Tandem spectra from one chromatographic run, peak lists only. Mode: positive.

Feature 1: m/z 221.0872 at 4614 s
102.9522:1.23
104.9678:3.53
116.9677:2.04
118.9834:32.84
132.9989:2.08
161.0301:29.74
179.0406:8.38
221.0871:100.00

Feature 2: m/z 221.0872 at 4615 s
59.0888:6.70
97.0823:5.60
107.1239:3.55
119.0512:4.33
124.9817:4.82
133.1024:4.04
147.1192:5.54
149.1438:4.74
151.0853:8.47
159.1601:3.69
161.0769:20.15
163.0872:12.82
165.0570:9.22
175.0350:14.17
179.0814:14.28
179.9691:3.38
193.2147:6.63
203.0781:100.00
204.1107:5.47

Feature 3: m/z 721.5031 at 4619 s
94.0819:5.38
100.1121:13.00
105.8519:5.79
124.9991:9.59
147.1565:5.26
164.9969:6.19
184.0723:100.00
185.0753:11.95
195.9417:5.70
256.2619:5.75
342.1534:5.56
378.8253:5.43
379.3594:5.43
384.2035:5.25
476.8554:6.13
476.9672:6.33
499.3227:6.39
508.8994:5.62
514.4583:6.16

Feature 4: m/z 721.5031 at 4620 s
184.0454:30.62
325.2957:15.36
445.3671:9.00
493.5125:10.44
533.3854:8.97
547.5138:8.82
561.5235:12.92
573.4531:9.13
578.7789:9.85
589.5713:26.84
591.5258:12.81
597.5532:10.72
604.5780:18.33
607.4659:11.03
609.3677:10.79
623.5194:12.81
633.6235:12.99
647.5380:18.82
660.9558:10.87
661.6279:48.36
662.5684:8.50
663.5920:27.30
665.4401:21.70
686.0164:13.02
687.5920:11.05
702.8966:29.51
703.6132:100.00
704.6927:41.57

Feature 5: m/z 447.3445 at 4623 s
99.1018:14.94
141.0648:72.22
148.9854:6.27
289.1200:100.00
289.8303:3.52
307.1918:35.62
431.1653:3.76

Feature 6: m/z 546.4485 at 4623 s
447.2531:100.00
528.2060:12.32
529.4202:17.14

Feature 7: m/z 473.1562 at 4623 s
100.1116:8.03
103.0749:15.28
116.9674:16.64
134.9779:4.53
195.0349:100.00
237.0816:41.50
267.1177:3.84
361.1567:9.88
417.2171:13.20

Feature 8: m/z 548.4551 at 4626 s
100.1117:100.00
101.1146:9.91
109.1010:3.26
133.0851:3.57
137.1331:3.01
305.1373:3.85
306.1432:3.63

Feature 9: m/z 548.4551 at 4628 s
305.1668:13.84
306.1639:13.62
341.2238:7.15
369.2567:5.47
416.8197:7.13
418.4334:20.36
419.2658:5.56
448.5289:26.42
449.4241:47.88
461.3778:6.92
472.2879:5.40
474.4022:8.35
475.2754:15.89
485.4045:5.57
487.8855:9.76
488.6547:12.33
489.4853:10.80
491.5570:8.10
493.3998:8.97
502.6042:6.25
503.4313:10.50
504.4680:8.24
512.4527:6.71
513.3458:10.49
529.8596:21.48
530.4984:100.00
531.5067:72.36
539.4346:8.31

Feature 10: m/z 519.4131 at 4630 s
181.1283:4.87
255.1166:11.06
281.1609:5.10
361.3258:4.92
387.2274:4.43
403.2039:5.45
419.4225:4.05
420.3504:14.43
425.3691:4.61
431.4199:7.59
443.3934:4.49
445.3990:9.86
456.0195:4.74
457.5033:6.96
459.4269:16.30
460.4805:6.88
461.2949:18.69
462.4950:4.66
473.6737:6.05
474.4261:5.94
476.5547:4.24
483.4237:7.70
484.3263:5.50
500.5521:19.18
501.4379:100.00
502.3971:27.61
503.2658:18.35
510.8676:4.16

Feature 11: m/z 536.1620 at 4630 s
100.1118:9.27
149.0442:55.03
167.0546:12.52
221.0835:10.66
223.0625:9.30
225.0420:3.27
239.0944:5.81
281.0500:68.26
299.0605:100.00
326.9640:5.22
341.0167:9.64
344.9749:22.41
359.0271:13.39
415.0349:43.87
417.8553:5.08
476.8681:4.70

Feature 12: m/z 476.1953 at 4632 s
221.0989:5.89
295.0786:4.66
369.1071:23.65
420.2750:5.34
443.1196:7.13
457.4400:7.09
459.0740:100.00

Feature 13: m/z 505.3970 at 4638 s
123.0830:5.07
174.9102:4.51
215.1343:4.07
223.1867:5.05
231.2401:5.23
323.1977:4.88
373.1948:9.60
375.3432:6.43
403.4755:6.67
406.3250:7.31
426.2749:5.11
429.4206:7.50
443.4694:5.48
445.2735:14.23
446.3131:5.81
447.3438:28.08
448.3023:15.70
449.3375:6.04
459.7178:9.88
461.4549:10.00
462.4221:4.78
469.6677:10.27
471.3826:5.26
473.4292:14.07
475.5021:7.18
487.4459:100.00
488.3764:24.60
497.2091:15.86

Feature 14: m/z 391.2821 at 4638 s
113.0899:30.20
148.9528:93.80
166.9849:20.69
261.0786:17.58
279.0909:100.00
373.2803:10.92

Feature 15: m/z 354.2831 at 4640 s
103.0730:100.00
175.0874:69.63
336.4065:7.71
337.2808:28.15

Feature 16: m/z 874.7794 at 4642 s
573.5647:3.22
575.5800:100.00
576.5065:4.83
577.5702:52.98
601.5859:77.34
602.5745:3.49
603.6028:34.74
839.8318:7.04
856.7794:6.44
857.8507:54.49

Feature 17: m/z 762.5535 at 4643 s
100.1118:100.00
184.0724:68.65
495.2632:8.15
551.3254:15.75
607.3886:11.60

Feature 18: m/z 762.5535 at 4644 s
183.9909:14.49
607.4373:10.03
663.4988:100.00
744.5625:8.60

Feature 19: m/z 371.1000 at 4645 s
116.9676:13.76
195.0350:100.00
268.9486:7.55
285.0084:15.94
310.9956:9.66
329.0062:10.01
353.0422:3.89
355.0685:17.10

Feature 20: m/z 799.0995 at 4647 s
100.1119:24.84
146.9811:8.92
184.0722:100.00
196.8138:5.94
314.9224:20.64
333.3823:6.29
427.0600:9.66
428.0652:7.87
428.8131:5.55
429.0633:36.01
458.2168:6.25
560.9465:6.60
747.4415:6.53

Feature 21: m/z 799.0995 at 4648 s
184.0237:22.27
207.0905:7.34
311.2079:9.08
367.3458:8.70
410.9523:8.34
428.0753:10.70
429.1123:7.78
524.6029:10.51
525.5340:13.72
605.3242:11.35
657.5498:16.44
669.5763:7.73
705.6783:8.30
711.6302:8.22
736.8075:9.19
738.7617:20.24
739.6154:70.78
740.7113:21.94
741.6991:14.46
755.1290:10.60
755.7339:18.80
756.6808:9.00
763.6976:14.47
765.3926:13.71
770.8235:8.77
780.8459:93.08
781.7067:100.00
782.7844:18.83

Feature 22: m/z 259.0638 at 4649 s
111.0546:4.50
113.1422:5.03
120.9124:8.26
123.0186:6.71
139.1213:7.06
157.1202:3.59
170.2224:4.08
179.0447:7.04
185.1080:16.63
189.1402:4.15
196.2158:3.04
198.1358:3.31
199.2305:30.03
201.1210:22.56
202.2423:6.82
203.1992:15.25
215.0962:9.20
216.1415:5.70
217.1027:22.52
223.1796:4.46
227.1685:9.01
231.2904:10.93
241.1878:100.00
242.1740:35.13

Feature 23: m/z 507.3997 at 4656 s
419.3931:3.97
447.3389:15.78
448.4004:7.41
449.3099:9.39
450.0844:7.78
461.3864:13.85
462.3813:100.00
463.3268:5.32
471.4755:9.78
488.4068:3.52
489.4411:66.99
490.3644:8.80

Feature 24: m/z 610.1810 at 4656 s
100.1119:8.95
149.0442:44.58
167.0547:9.17
221.0834:55.91
225.0413:5.15
239.0938:28.10
266.9980:10.20
268.9765:6.72
281.0500:30.47
283.2619:18.43
285.0084:100.00
299.0606:47.49
344.9751:14.54
355.0685:78.56
400.9831:24.41
415.0338:5.99
418.9937:14.97

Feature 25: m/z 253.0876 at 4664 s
95.0852:4.36
100.1115:4.35
108.9261:100.00
109.1006:5.28
116.9676:15.76
123.0802:3.41
123.1163:3.53
126.9365:11.04
132.9624:23.21
149.1318:3.78
150.9727:3.58
168.9832:38.55
195.0351:5.48
211.0298:6.18
211.1519:3.08

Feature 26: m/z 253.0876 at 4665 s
141.1169:3.08
151.0872:3.70
168.9769:9.39
175.1302:3.41
179.1484:3.13
192.9435:19.76
194.9900:28.22
197.1151:4.06
207.1211:5.79
210.1959:4.19
210.9937:100.00
217.2135:11.74
235.1111:65.23
236.0978:4.05

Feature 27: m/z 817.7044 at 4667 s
183.9734:100.00
184.9520:19.93
186.0475:5.30
632.6677:6.99
677.7700:3.89
743.6863:3.37
757.9520:10.52
758.8632:3.26
759.8143:7.40
760.7878:4.02
771.8157:5.63
781.5939:4.62
782.8594:3.69
799.7708:55.62
800.7284:13.23

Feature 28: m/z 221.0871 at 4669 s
102.9520:2.66
104.9677:6.71
116.9677:4.36
118.9833:56.88
132.9987:3.77
161.0299:41.31
179.0404:14.00
221.0868:100.00

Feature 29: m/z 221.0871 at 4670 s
119.0532:6.65
121.0422:3.86
123.1346:9.62
133.1187:3.86
135.0927:3.43
147.1437:5.97
149.1914:4.31
151.1282:7.46
159.1773:4.06
160.9950:40.41
161.9382:3.81
163.0277:18.97
165.0655:10.86
175.1425:18.20
177.0984:10.49
180.0756:4.16
192.9243:10.51
203.1011:100.00
204.1170:7.77

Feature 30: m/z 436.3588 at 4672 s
100.0767:56.69
322.9664:3.77
324.9129:5.31
337.2060:3.25
376.3118:5.29
378.2974:4.56
391.2513:100.00
392.0738:5.29
401.3570:3.70
417.4625:4.72
418.3553:18.66
419.3647:7.95

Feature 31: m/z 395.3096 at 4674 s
109.0953:6.80
111.1333:6.02
123.1051:11.14
125.1103:7.43
137.1008:6.87
151.0821:10.41
165.0763:5.40
179.1724:4.99
191.1824:5.07
193.1615:9.86
207.1443:4.93
209.0968:4.25
251.2195:4.39
279.1791:4.56
293.2328:4.15
297.2345:4.35
307.2591:7.30
319.0943:4.60
321.2500:6.67
335.2949:17.03
337.2689:6.83
349.3994:6.92
350.3573:6.05
351.3305:8.69
353.3019:6.57
359.2919:21.98
377.3185:100.00
378.2606:14.62

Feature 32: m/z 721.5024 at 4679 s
100.1118:12.43
173.9115:5.85
184.0725:100.00
185.0762:13.57
204.8265:4.89
236.1469:4.81
358.8243:5.40
374.3700:5.13
410.4336:5.14
435.4298:5.22
559.3088:6.36
571.5214:5.82

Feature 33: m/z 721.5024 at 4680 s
184.0282:32.48
185.1118:10.73
255.1848:18.66
383.2861:12.54
419.1195:16.36
551.4969:9.69
573.4550:10.50
575.4012:10.73
576.5787:10.42
589.4461:21.27
591.4935:24.54
595.3964:12.41
597.6516:17.34
633.6857:12.21
645.3633:14.70
647.6382:11.63
658.5913:13.80
659.8745:9.77
660.9202:14.81
661.5770:72.12
663.6206:24.21
665.5262:12.14
673.4476:10.75
676.6857:18.25
685.8909:16.60
702.7729:11.18
703.6198:100.00
704.5933:22.95

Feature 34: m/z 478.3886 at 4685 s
371.1653:6.57
418.3715:4.34
420.3462:4.74
433.3210:100.00
460.4426:31.49
461.1971:38.09
478.3901:17.18

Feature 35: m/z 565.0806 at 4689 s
265.1093:6.18
281.2862:14.54
299.3112:5.00
309.3130:9.23
327.3740:9.13
337.2174:5.01
345.2811:5.39
371.0458:99.33
403.3521:6.77
407.4253:5.41
417.4738:6.31
425.1877:5.71
433.3176:7.96
435.3548:8.62
466.4076:4.99
477.3300:6.24
504.4374:14.37
505.3868:25.36
506.5160:8.18
507.3941:20.92
509.4734:4.72
518.6205:5.62
519.6219:15.39
522.8463:9.18
529.6674:12.26
546.5978:69.43
547.4627:100.00
548.4824:13.32

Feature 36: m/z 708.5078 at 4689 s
100.1118:7.06
184.0725:8.81
439.2014:5.43
495.2635:67.24
551.3257:100.00
607.3879:57.91
663.4491:9.70

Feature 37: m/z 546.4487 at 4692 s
447.3151:100.00
448.1325:4.97
501.2792:3.26
528.4899:12.34
529.4338:14.53

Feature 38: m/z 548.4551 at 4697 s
241.1466:6.14
281.1283:4.68
305.2419:4.19
306.1664:18.47
416.4287:4.62
417.2337:5.98
418.3197:15.94
433.3929:4.85
448.4423:17.10
449.4189:45.17
461.4061:4.25
467.3972:4.26
473.3956:4.68
474.2819:6.79
475.4905:12.08
485.4783:4.30
486.7154:4.49
487.8174:6.97
488.4240:16.39
489.4782:12.61
490.4137:20.96
493.3811:6.32
506.4135:7.36
512.5601:7.45
513.4131:8.42
530.3863:100.00
531.4556:56.05
532.0630:4.25

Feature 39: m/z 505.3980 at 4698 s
195.0231:4.38
243.1825:4.78
247.0649:3.50
269.1514:3.23
305.3611:3.12
329.2697:3.37
359.0567:3.26
379.2740:3.51
385.7013:3.18
411.3622:4.27
417.3396:5.65
427.2299:4.56
429.5022:7.97
431.3580:6.51
442.4439:4.16
443.3477:6.14
445.4008:16.61
446.8122:15.58
447.4615:15.98
448.4782:4.43
460.4521:12.67
461.4162:8.11
469.4438:3.67
470.3829:7.90
477.4608:3.73
486.5501:17.87
487.4803:100.00
488.5012:21.20

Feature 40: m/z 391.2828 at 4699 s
113.0614:32.93
148.9691:100.00
166.9745:22.64
261.0328:21.24
279.1049:90.92
373.3112:10.63

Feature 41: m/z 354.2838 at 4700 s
103.0892:100.00
175.1044:71.19
337.2542:27.10

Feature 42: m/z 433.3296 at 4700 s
85.0968:30.20
127.1045:52.20
141.0999:57.52
148.9688:19.01
166.9984:3.33
209.0180:3.89
210.9369:6.49
275.1015:100.00
289.0871:95.17
293.1633:30.37
307.1794:24.68
318.9293:6.10
320.9019:48.27
321.9497:3.81
322.9093:39.50
345.2176:5.10
375.1557:5.05
414.4312:3.95
415.3918:16.97
416.3514:7.89

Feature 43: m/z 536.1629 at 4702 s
100.1117:8.15
149.0442:56.40
167.0546:13.21
221.0833:12.34
223.0625:10.94
225.0416:3.48
239.0940:5.47
281.0499:75.00
299.0604:100.00
326.9639:5.46
341.0163:10.95
344.9746:22.29
359.0272:17.04
415.0348:47.46
417.8551:4.45
476.8682:4.35

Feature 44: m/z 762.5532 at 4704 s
100.1118:100.00
184.0724:71.09
185.0761:3.20
495.2632:7.62
551.3254:13.95
607.3882:10.50

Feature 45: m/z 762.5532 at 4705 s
184.0728:15.20
577.6583:3.63
607.5237:8.80
663.4407:100.00
664.0950:5.32
744.6971:7.34
745.7069:3.37

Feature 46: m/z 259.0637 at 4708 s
121.1362:4.71
124.9611:5.06
139.0665:4.78
147.1253:6.07
156.9352:6.18
159.1778:7.74
171.1256:6.28
174.8783:9.99
177.1665:5.21
178.1210:4.49
180.1270:4.13
185.1459:8.60
187.1142:4.35
198.0492:4.56
199.0310:61.28
200.0412:12.85
201.0636:6.28
203.1280:8.54
213.1322:24.62
215.0854:12.82
217.1289:52.98
218.1371:8.67
223.0370:10.77
227.1758:10.50
229.1561:6.05
230.1471:5.48
241.0577:100.00
242.0439:76.51

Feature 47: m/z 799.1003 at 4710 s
183.9754:22.85
393.2271:6.90
411.0967:11.70
429.0705:12.93
525.4470:8.14
537.5558:6.92
539.5115:9.06
547.4772:7.69
552.5708:10.69
605.1021:11.59
611.6222:6.74
657.6852:15.34
669.4517:7.75
685.6854:8.78
699.7324:8.48
722.6445:9.32
725.2823:7.98
738.6741:17.18
739.5917:78.99
740.6593:42.23
741.6659:8.36
754.0697:7.38
755.6741:31.78
756.6232:9.08
763.7439:12.99
780.7112:61.87
781.6917:100.00
782.6716:11.84

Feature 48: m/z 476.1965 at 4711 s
221.0223:6.64
295.0529:4.91
369.1416:26.54
420.3365:3.68
443.2758:6.27
457.5271:8.39
459.0552:100.00
459.7332:3.57

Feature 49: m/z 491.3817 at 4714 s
123.0497:3.03
255.1372:5.25
309.1453:3.35
333.2283:4.50
359.3038:3.09
379.4514:4.50
392.3472:9.86
403.4171:8.78
415.4341:4.47
417.3193:6.49
419.4100:3.45
431.2631:20.89
433.2985:16.26
435.2493:8.38
445.4601:3.92
446.4636:8.72
449.2652:6.87
450.1952:7.58
455.3944:8.46
463.5319:3.26
473.3951:100.00
474.4536:13.88
482.8018:15.30

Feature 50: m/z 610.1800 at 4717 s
100.1117:8.78
149.0441:49.34
167.0542:9.28
221.0832:49.49
225.0419:7.14
239.0934:26.10
255.2308:3.38
266.9980:10.87
268.9770:4.34
281.0499:32.40
283.2623:22.29
285.0084:100.00
299.0603:42.60
311.2908:3.12
326.9655:3.35
339.0373:3.26
344.9748:17.83
355.0682:78.08
400.9835:25.17
415.0348:6.62
418.9932:14.04

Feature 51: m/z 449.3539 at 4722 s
85.1049:30.49
100.0891:12.02
141.0421:72.51
142.0763:65.67
143.0710:16.26
149.0665:6.03
150.0311:4.68
151.0849:4.73
289.1382:38.60
290.1157:99.37
291.0854:100.00
307.1502:9.41
308.1381:24.15
309.1621:42.29
319.2532:4.09
347.2690:5.86
361.3436:6.96
389.2904:22.30
391.2602:15.14
393.2892:3.69
403.2902:3.63
404.3858:5.14
405.3209:4.76
413.3069:6.54
430.4572:4.80
431.3719:79.44
432.2118:15.16
433.0923:19.54

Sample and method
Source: Mus musculus
Acquired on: LTQ Orbitrap Velos Pro
Sample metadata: method: lipidomics LC-MS/MS positive mode, LTQ Orbitrap Velos Pro; material: lung; time: 2 days
Study: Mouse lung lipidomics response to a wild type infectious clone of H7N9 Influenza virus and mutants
